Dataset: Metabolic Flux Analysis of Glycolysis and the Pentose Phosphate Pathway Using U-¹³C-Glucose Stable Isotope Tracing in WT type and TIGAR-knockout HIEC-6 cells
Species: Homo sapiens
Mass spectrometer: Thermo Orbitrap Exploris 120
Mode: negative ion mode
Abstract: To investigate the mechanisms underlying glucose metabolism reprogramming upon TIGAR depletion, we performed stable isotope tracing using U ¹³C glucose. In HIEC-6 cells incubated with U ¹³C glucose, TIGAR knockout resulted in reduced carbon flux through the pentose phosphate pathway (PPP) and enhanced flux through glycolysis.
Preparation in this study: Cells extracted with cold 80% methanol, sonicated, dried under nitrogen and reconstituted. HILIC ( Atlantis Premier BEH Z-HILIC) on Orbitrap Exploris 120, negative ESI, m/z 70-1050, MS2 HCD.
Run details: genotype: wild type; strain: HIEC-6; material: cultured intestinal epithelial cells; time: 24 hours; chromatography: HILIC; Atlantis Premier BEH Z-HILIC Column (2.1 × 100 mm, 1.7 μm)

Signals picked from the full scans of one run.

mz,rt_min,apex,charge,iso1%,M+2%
114.9341,0.02,5.3e5,-,-,-
142.9253,0.04,3.3e5,-,-,-
114.9341,0.05,5.3e5,-,-,-
118.9269,0.06,3.0e5,-,-,-
114.9341,0.06,5.5e5,-,-,-
165.8373,0.07,7.0e5,-,-,-
146.9660,0.07,5.3e5,-,-,-
117.9287,0.07,1.2e6,-,-,-
114.9493,0.08,2.8e5,-,-,-
114.9341,0.09,4.9e5,-,-,-
92.9280,0.09,2.3e5,-,-,-
167.8348,0.09,2.5e5,-,-,-
114.9341,0.10,5.1e5,-,-,-
160.9355,0.10,1.5e6,-,-,-
165.8373,0.10,7.0e5,-,-,-
116.9725,0.10,1.9e5,-,-,-
117.9287,0.12,1.1e6,-,-,-
168.9896,0.12,5.9e5,-,-,-
159.9392,0.13,4.9e5,-,-,-
136.8917,0.14,1.2e6,-,-,-
191.9838,0.14,2.4e5,-,-,-
160.9355,0.15,1.4e6,-,-,-
146.9660,0.15,5.5e5,-,-,-
114.9341,0.16,5.1e5,-,-,-
165.8373,0.16,6.6e5,-,-,-
190.8592,0.16,2.4e5,-,-,-
159.9392,0.17,5.3e5,-,-,-
119.9470,0.17,4.2e5,-,-,-
114.9341,0.17,5.0e5,-,-,-
146.9660,0.20,5.5e5,-,-,-
118.9269,0.20,2.8e5,-,-,-
136.8917,0.20,1.2e6,-,-,-
165.8373,0.20,6.6e5,-,-,-
160.9355,0.20,1.4e6,-,-,-
118.9269,0.21,3.0e5,-,-,-
114.9493,0.22,2.7e5,-,-,-
136.8917,0.23,1.1e6,-,-,-
146.9662,0.23,5.4e5,-,-,-
160.9355,0.24,1.4e6,1,1,-
117.9287,0.24,1.1e6,-,-,-
114.9342,0.24,4.6e5,-,-,-
168.9894,0.26,6.2e5,-,-,-
142.9249,0.26,3.4e5,-,-,-
136.8917,0.27,1.1e6,-,-,-
117.9287,0.28,1.1e6,-,-,-
146.9660,0.29,5.2e5,-,-,-
117.9287,0.31,1.1e6,-,-,-
168.9894,0.32,6.1e5,-,-,-
165.8373,0.33,7.7e5,-,-,-
142.9249,0.34,5.1e5,-,-,-
159.9392,0.34,8.2e5,-,-,-
433.1405,0.34,3.0e5,1,33,-
388.1554,0.34,1.0e6,1,28,-
91.0221,0.34,3.0e5,-,-,-
457.2263,0.34,2.9e5,-,-,-
573.2080,0.34,2.1e5,-,-,-
117.9287,0.35,1.8e6,1,13,-
114.9341,0.35,8.8e5,-,-,-
434.2660,0.35,7.9e5,1,25,-
410.2216,0.35,7.6e5,1,34,38
848.5348,0.35,5.6e5,1,47,26
417.3222,0.35,5.4e5,1,21,-
489.2775,0.35,4.2e5,1,32,-
389.2909,0.35,4.0e5,1,26,-
301.1661,0.35,3.3e5,-,-,-
860.5348,0.35,2.9e5,1,49,-
343.1703,0.35,2.8e5,1,26,-
375.2424,0.35,2.6e5,-,-,-
865.5027,0.35,2.5e5,1,78,-
136.8917,0.35,2.1e6,-,-,-
163.8403,0.35,1.1e6,-,-,-
429.1950,0.35,8.8e5,1,26,-
135.8948,0.35,7.6e5,-,-,-
168.9893,0.35,6.8e5,-,-,-
114.9493,0.35,4.3e5,-,-,-
132.9002,0.35,3.4e5,-,-,-
277.1660,0.35,2.9e5,-,-,-
413.1970,0.35,2.7e5,-,-,-
337.3112,0.35,2.7e5,-,-,-
455.1911,0.35,2.6e5,-,-,-
165.8373,0.36,1.4e6,-,-,-
144.8664,0.36,5.1e5,-,-,-
118.9269,0.36,4.8e5,-,-,-
250.1449,0.36,3.3e5,-,-,-
146.8634,0.36,3.0e5,-,-,-
404.1502,0.36,2.5e5,-,-,-
73.0295,0.36,4.5e5,-,-,-
167.8344,0.36,4.4e5,-,-,-
697.4683,0.36,3.1e5,-,-,-
459.2262,0.36,3.0e5,-,-,-
205.1598,0.36,2.8e5,-,-,-
513.1223,0.36,2.7e5,-,-,-
239.0597,0.37,1.2e6,-,-,-
224.0280,0.37,9.3e5,-,-,-
293.1799,0.37,8.9e5,-,-,-
211.1340,0.37,8.1e5,1,11,-
383.1895,0.37,5.9e5,-,-,-
309.2800,0.37,5.2e5,-,-,-
331.2642,0.37,4.2e5,-,-,-
656.5006,0.37,3.8e5,1,46,-
297.2800,0.37,3.7e5,-,-,-
190.8593,0.37,3.4e5,-,-,-
295.2642,0.37,3.1e5,-,-,-
297.0471,0.37,3.1e5,-,-,-
307.2642,0.37,3.0e5,-,-,-
465.2889,0.37,2.9e5,-,-,-
120.0316,0.37,2.7e5,-,-,-
167.1442,0.37,2.4e5,-,-,-
236.9528,0.37,2.3e5,-,-,-
317.1394,0.37,1.9e5,-,-,-
194.0823,0.37,1.9e5,-,-,-
305.2486,0.37,1.4e6,1,24,-
866.5924,0.37,7.1e5,1,58,-
460.2239,0.37,3.6e5,-,-,-
381.2411,0.37,2.7e5,-,-,-
70.8164,0.37,2.5e5,-,-,-
341.2228,0.37,2.5e5,-,-,-
698.4717,0.37,2.4e5,-,-,-
467.3048,0.37,2.3e5,-,-,-
561.4864,0.38,9.0e5,1,34,-
341.2696,0.38,7.5e5,-,-,-
355.1581,0.38,6.8e5,-,-,-
669.4371,0.38,6.4e5,1,56,-
411.2389,0.38,4.4e5,-,-,-
842.5904,0.38,3.5e5,-,-,-
869.6038,0.38,3.5e5,-,-,-
309.1744,0.38,3.4e5,-,-,-
589.5181,0.38,3.3e5,-,-,-
447.2704,0.38,3.1e5,-,-,-
395.2438,0.38,2.7e5,-,-,-
847.6164,0.38,2.5e5,-,-,-
409.2359,0.38,2.5e5,-,-,-
289.0870,0.38,2.4e5,-,-,-
313.1917,0.38,2.4e5,-,-,-
489.3253,0.38,2.3e5,-,-,-
240.0592,0.38,2.1e5,-,-,-
284.2465,0.38,2.0e5,-,-,-
353.2002,0.38,1.9e5,-,-,-
267.2329,0.38,1.6e6,1,19,-
155.0269,0.38,1.1e6,-,-,-
533.4551,0.38,8.7e5,1,48,-
363.2516,0.38,8.3e5,-,-,-
432.1922,0.38,5.6e5,-,-,-
353.2098,0.38,5.5e5,-,-,-
450.3587,0.38,4.8e5,-,-,-
868.6066,0.38,3.6e5,-,-,-
864.5753,0.38,3.6e5,1,70,-
822.6048,0.38,2.7e5,-,-,-
514.1957,0.38,1.9e5,-,-,-
844.6082,0.38,6.4e5,1,55,-
422.3275,0.38,3.4e5,-,-,-
200.0120,0.38,2.9e5,-,-,-
804.5760,0.38,2.2e5,1,43,-
489.2129,0.38,2.1e5,-,-,-
796.5482,0.38,2.0e5,-,-,-
818.5924,0.39,1.2e6,1,76,29
299.2016,0.39,8.5e5,1,22,-
249.1496,0.39,8.5e5,1,17,-
184.9843,0.39,7.5e5,-,-,-
816.5762,0.39,7.2e5,1,66,-
431.1948,0.39,6.5e5,-,-,-
277.2173,0.39,6.1e5,-,-,-
840.5763,0.39,5.5e5,1,62,-
166.0510,0.39,3.8e5,-,-,-
370.2785,0.39,3.4e5,-,-,-
373.0452,0.39,2.9e5,-,-,-
606.9530,0.39,2.0e5,-,-,-
203.0866,0.39,2.0e6,-,-,-
790.5604,0.39,9.0e5,1,53,16
793.5702,0.39,6.0e5,-,-,-
821.6019,0.39,5.6e5,-,-,-
193.0870,0.39,5.5e5,-,-,-
722.5338,0.39,5.2e5,1,45,-
158.0611,0.39,4.5e5,-,-,-
697.3915,0.39,4.1e5,1,42,-
690.4500,0.39,4.1e5,1,40,-
277.1446,0.39,4.0e5,-,-,-
843.5873,0.39,3.7e5,-,-,-
419.2390,0.39,3.7e5,-,-,-
768.5180,0.39,3.6e5,1,40,-
794.5335,0.39,2.2e5,-,-,-
770.5342,0.40,9.9e5,1,52,-
201.0710,0.40,7.8e5,-,-,-
152.0353,0.40,7.6e5,-,-,-
280.2363,0.40,6.2e5,-,-,-
357.1496,0.40,6.2e5,-,-,-
251.2016,0.40,6.1e5,1,21,-
147.0452,0.40,6.0e5,-,-,-
354.2471,0.40,5.0e5,1,17,-
149.0096,0.40,4.6e5,-,-,-
461.2941,0.40,4.1e5,-,-,-
838.5596,0.40,2.7e5,1,47,-
788.5443,0.40,2.6e5,-,-,-
208.0728,0.40,2.6e5,-,-,-
664.4345,0.40,2.5e5,-,-,-
481.1635,0.40,2.4e5,-,-,-
187.0976,0.40,2.0e5,-,-,-
307.1551,0.40,1.9e5,-,-,-
345.2435,0.40,1.9e5,-,-,-
165.0408,0.40,1.0e6,-,-,-
